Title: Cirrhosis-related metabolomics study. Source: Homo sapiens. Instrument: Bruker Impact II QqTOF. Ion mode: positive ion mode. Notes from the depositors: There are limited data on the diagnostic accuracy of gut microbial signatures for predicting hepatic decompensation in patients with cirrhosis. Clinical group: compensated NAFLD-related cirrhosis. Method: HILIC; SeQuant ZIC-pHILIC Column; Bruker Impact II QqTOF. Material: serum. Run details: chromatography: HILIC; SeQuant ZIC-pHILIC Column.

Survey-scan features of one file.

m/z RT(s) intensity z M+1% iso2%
726.519 115 1.7e4 2 76 -
609.446 115 1.7e4 2 74 -
587.432 115 1.6e4 2 61 -
529.390 115 1.5e4 2 58 -
733.525 115 1.5e4 2 74 -
682.994 115 1.4e4 - - -
755.540 115 1.4e4 2 71 -
638.467 115 1.4e4 2 73 -
689.499 115 1.3e4 2 66 -
544.396 115 1.3e4 2 53 -
616.453 115 1.3e4 2 58 -
536.398 115 1.3e4 2 65 -
711.512 115 1.2e4 2 83 -
522.382 115 1.2e4 2 47 -
507.377 115 1.1e4 2 57 -
500.370 115 9.9e3 2 53 -
667.486 115 9.0e3 2 72 -
784.559 115 8.7e3 2 74 -
718.518 115 8.6e3 2 59 -
485.363 115 7.9e3 - - -
581.417 115 7.8e3 2 57 -
740.531 115 7.2e3 2 84 -
478.355 115 6.9e3 2 53 -
623.455 115 5.1e3 - - -
791.564 115 4.9e3 - - -
534.379 115 4.9e3 - - -
281.255 115 4.7e3 - - -
696.504 115 4.7e3 2 94 -
456.343 115 4.6e3 - - -
471.349 115 4.4e3 - - -
769.550 115 4.3e3 2 63 -
449.335 115 3.9e3 - - -
747.535 115 3.8e3 2 66 -
607.437 115 3.2e3 - - -
725.516 115 3.0e3 - - -
113.064 115 2.8e3 - - -
503.329 115 2.7e3 - - -
646.463 118 2.3e4 2 58 -
719.511 118 2.0e4 2 65 -
748.532 118 1.9e4 2 60 -
690.492 118 1.9e4 2 63 -
668.479 118 1.9e4 2 61 -
697.499 118 1.8e4 2 73 -
734.519 118 1.6e4 2 53 -
661.471 118 1.6e4 2 51 -
595.429 118 1.6e4 2 67 -
588.425 118 1.6e4 2 38 -
741.525 118 1.6e4 2 79 -
763.538 118 1.5e4 2 64 -
792.560 118 1.5e4 2 59 -
712.506 118 1.5e4 2 67 -
777.552 118 1.3e4 2 81 -
770.546 118 1.3e4 2 82 -
683.487 118 1.3e4 1 39 32
566.409 118 1.1e4 2 57 -
785.553 118 1.1e4 2 71 -
836.591 118 1.1e4 1 44 -
756.534 118 1.1e4 2 62 -
762.546 118 1.1e4 2 58 -
603.432 118 1.1e4 2 41 -
610.440 118 1.1e4 2 67 -
806.575 118 1.1e4 2 74 -
799.566 118 1.0e4 2 86 -
559.403 118 1.0e4 2 40 -
821.580 118 1.0e4 2 74 -
727.515 118 9.8e3 2 58 -
639.959 118 9.7e3 2 63 -
515.376 118 9.3e3 2 39 -
814.573 118 9.1e3 2 73 -
850.605 118 9.1e3 2 59 -
706.000 118 7.4e3 2 114 -
537.389 118 6.6e3 2 51 -
632.952 118 6.2e3 - - -
829.088 118 6.2e3 2 103 -
486.359 118 6.2e3 - - -
506.340 118 5.9e3 - - -
938.661 118 5.9e3 - - -
835.592 118 5.8e3 - - -
866.107 118 5.6e3 2 108 -
493.362 118 5.5e3 2 52 -
879.619 118 5.0e3 2 71 -
952.677 118 4.9e3 1 59 -
338.349 118 4.9e3 - - -
813.577 118 4.4e3 2 100 -
982.691 118 4.2e3 - - -
857.606 118 4.0e3 2 92 -
641.459 118 4.0e3 3 97 -
568.409 118 3.9e3 3 77 -
549.061 118 3.7e3 - - -
587.756 118 3.6e3 - - -
602.767 118 3.4e3 3 99 -
996.708 118 3.3e3 - - -
464.340 118 3.2e3 - - -
553.735 118 3.2e3 - - -
621.779 118 3.1e3 3 95 -
592.425 118 3.0e3 - - -
901.632 118 3.0e3 - - -
880.620 121 7.6e3 - - -
894.631 121 6.8e3 2 54 -
843.593 121 6.5e3 2 92 -
552.398 121 6.0e3 2 50 -
596.423 121 5.8e3 2 57 -
858.600 121 5.7e3 2 85 -
837.089 121 5.5e3 2 89 -
872.615 121 5.3e3 2 82 -
670.478 121 5.2e3 3 62 -
924.648 121 5.1e3 - - -
879.628 121 4.5e3 2 78 -
612.436 121 4.5e3 3 73 -
887.623 121 4.5e3 2 100 -
910.636 121 4.2e3 - - -
578.413 121 4.0e3 3 62 -
881.115 121 3.9e3 - - -
923.651 121 3.9e3 - - -
902.630 121 3.9e3 - - -
636.454 121 3.9e3 3 88 -
583.086 121 3.8e3 3 98 -
617.107 121 3.7e3 - - -
479.346 121 3.6e3 - - -
626.448 121 3.6e3 - - -
665.808 121 3.6e3 3 87 -
597.759 121 3.6e3 3 94 -
852.094 121 3.6e3 2 121 -
563.737 121 3.5e3 - - -
651.131 121 3.4e3 3 101 -
573.744 121 3.4e3 - - -
916.645 121 3.4e3 - - -
823.581 121 3.2e3 - - -
931.647 121 2.9e3 - - -
457.331 121 2.9e3 - - -
689.825 121 2.8e3 3 94 -
867.612 121 2.7e3 - - -
724.181 121 2.7e3 - - -
604.432 123 9.6e3 1 37 -
560.405 123 9.3e3 1 34 -
492.324 123 8.9e3 1 39 -
750.527 123 8.6e3 1 47 37
648.460 123 8.3e3 1 41 -
516.378 123 7.4e3 - - -
472.352 123 6.9e3 - - -
736.517 123 6.4e3 1 53 54
794.557 123 6.3e3 - - -
545.387 123 5.3e3 - - -
428.327 123 4.9e3 - - -
478.309 123 4.8e3 - - -
523.373 123 4.5e3 - - -
384.303 123 3.9e3 - - -
627.112 123 3.9e3 3 103 -
632.118 123 3.9e3 - - -
765.543 123 3.9e3 - - -
699.828 123 3.9e3 3 83 -
707.503 123 3.8e3 - - -
593.090 123 3.8e3 3 82 -
695.159 123 3.7e3 3 105 -
607.763 123 3.6e3 3 86 -
680.815 123 3.6e3 3 88 -
675.811 123 3.6e3 3 91 -
494.351 123 3.5e3 - - -
874.613 123 3.3e3 - - -
685.152 123 3.2e3 3 132 -
531.365 123 3.2e3 - - -
967.682 123 3.2e3 - - -
617.772 123 3.2e3 - - -
719.837 123 3.1e3 3 87 -
646.792 123 3.1e3 - - -
896.624 123 3.0e3 - - -
442.327 123 3.0e3 - - -
719.172 123 3.0e3 - - -
733.851 123 3.0e3 3 104 -
853.602 123 2.9e3 - - -
450.325 123 2.9e3 - - -
882.617 123 2.9e3 - - -
559.068 123 2.9e3 - - -
787.219 123 2.6e3 3 140 -
502.366 126 1.1e4 - - -
458.339 126 1.1e4 - - -
546.391 126 1.1e4 1 31 -
414.313 126 8.8e3 - - -
692.487 126 8.2e3 1 43 36
780.549 126 5.9e3 - - -
464.293 126 5.5e3 - - -
656.463 126 5.2e3 3 68 -
370.288 126 4.6e3 - - -
838.585 126 4.5e3 1 53 -
581.247 126 4.4e3 1 58 -
729.182 126 3.4e3 3 115 -
782.552 126 3.4e3 3 81 -
831.587 126 3.4e3 - - -
763.203 126 3.2e3 - - -
748.861 126 3.1e3 3 95 -
743.857 126 3.1e3 3 100 -
767.876 126 3.0e3 3 99 -
772.879 126 2.9e3 3 105 -
846.596 126 2.9e3 - - -
690.822 126 2.9e3 - - -
709.502 126 2.8e3 3 124 -
657.465 126 2.8e3 - - -
753.198 126 2.7e3 3 144 -
450.278 126 2.7e3 - - -
719.012 126 2.7e3 - - -
